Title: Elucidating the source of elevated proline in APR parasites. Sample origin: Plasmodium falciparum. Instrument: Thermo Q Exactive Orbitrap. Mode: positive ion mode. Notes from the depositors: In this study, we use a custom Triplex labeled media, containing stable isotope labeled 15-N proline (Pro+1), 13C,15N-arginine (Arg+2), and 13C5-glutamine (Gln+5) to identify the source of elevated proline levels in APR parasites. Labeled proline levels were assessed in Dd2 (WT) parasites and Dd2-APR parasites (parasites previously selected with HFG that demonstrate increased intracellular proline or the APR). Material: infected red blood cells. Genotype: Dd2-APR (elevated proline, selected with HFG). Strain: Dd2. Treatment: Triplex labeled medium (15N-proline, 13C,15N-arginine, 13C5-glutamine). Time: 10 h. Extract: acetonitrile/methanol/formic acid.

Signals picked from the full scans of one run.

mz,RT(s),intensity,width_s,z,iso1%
398.840,450,5.8e5,2,-,-
420.822,450,2.2e5,2,-,-
654.733,450,1.1e5,1,-,-
300.863,450,4.8e5,2,-,-
77.038,450,2.8e5,8,-,-
260.871,450,2.4e5,2,-,-
534.774,450,1.7e5,2,-,-
414.814,450,4.3e5,2,-,-
242.926,450,2.6e5,3,-,-
248.892,450,2.6e5,2,-,-
182.902,450,2.0e5,3,-,-
107.081,450,1.7e5,3,-,-
436.796,450,1.6e5,2,-,-
73.047,450,1.3e5,3,-,-
316.837,450,4.4e5,3,-,-
338.819,450,2.0e5,2,-,-
332.853,450,1.1e5,3,-,-
286.848,450,1.1e5,2,-,-
160.920,450,1.1e5,8,-,-
294.855,451,7.9e5,11,-,-
430.788,451,3.2e5,12,-,-
276.845,451,2.2e5,7,-,-
452.770,451,1.8e5,2,-,-
370.809,451,1.4e5,3,-,-
164.009,451,1.1e5,2,-,-
258.900,451,6.7e5,5,-,-
183.996,451,5.8e5,2,-,-
354.793,451,2.7e5,5,-,-
438.755,451,2.3e5,4,-,-
532.317,451,2.0e5,5,-,-
106.951,451,1.8e5,5,-,-
429.241,451,1.7e5,19,1,27
590.359,451,1.7e5,2,1,26
202.049,451,1.4e5,2,-,-
296.853,451,1.4e5,3,-,-
332.811,452,5.4e5,7,-,-
264.866,452,3.9e5,6,-,-
432.788,452,1.9e5,6,-,-
263.944,452,1.4e5,1,-,-
233.079,452,1.2e5,11,-,-
260.898,452,1.1e5,4,-,-
348.827,452,2.9e5,6,-,-
334.809,452,1.4e5,6,-,-
522.716,452,1.3e5,3,-,-
370.767,452,3.8e5,5,-,-
164.128,452,3.1e5,24,-,-
454.729,452,2.8e5,5,-,-
416.773,452,1.6e5,5,-,-
468.744,452,1.5e5,8,-,-
484.718,452,1.3e5,5,-,-
342.861,452,1.2e5,5,-,-
292.818,452,1.9e5,6,-,-
302.821,452,1.3e5,4,-,-
364.801,453,7.3e5,4,-,-
310.829,453,6.8e5,6,-,-
298.812,453,2.9e5,4,-,-
358.835,453,2.8e5,4,-,-
216.848,453,2.3e5,4,-,-
470.703,453,2.2e5,3,-,-
192.910,453,1.8e5,5,-,-
532.724,453,1.6e5,3,-,-
456.727,453,1.2e5,4,-,-
294.844,453,1.2e5,3,-,-
486.718,453,1.1e5,4,-,-
348.785,453,5.2e5,5,-,-
442.797,453,3.1e5,3,-,-
458.770,453,2.9e5,2,-,-
402.757,453,2.6e5,4,-,-
526.758,453,2.3e5,3,-,-
252.046,453,2.2e5,6,-,-
112.896,453,2.0e5,5,-,-
418.731,453,2.0e5,3,-,-
542.732,453,2.0e5,3,-,-
464.737,453,1.9e5,3,-,-
386.783,453,1.9e5,4,-,-
366.799,453,1.9e5,4,-,-
282.838,453,1.9e5,5,-,-
538.690,453,1.7e5,4,-,-
318.795,453,1.6e5,4,-,-
277.105,453,1.6e5,11,-,-
350.783,453,1.4e5,4,-,-
548.698,453,1.3e5,3,-,-
510.784,453,1.3e5,4,-,-
460.768,453,1.2e5,3,-,-
380.775,453,6.4e5,3,-,-
386.741,453,3.7e5,4,-,-
448.762,453,3.5e5,4,-,-
382.773,453,2.8e5,3,-,-
374.809,453,1.7e5,3,-,-
388.739,453,1.7e5,3,-,-
426.823,453,1.6e5,5,-,-
444.795,453,1.6e5,3,-,-
372.765,453,1.1e5,4,-,-
522.356,453,1.1e5,5,-,-
450.760,453,1.2e5,4,-,-
554.664,453,1.1e5,3,-,-
126.137,454,3.3e5,4,-,-
210.883,454,1.2e5,3,-,-
266.945,454,7.5e5,3,-,-
560.312,454,3.8e5,5,1,32
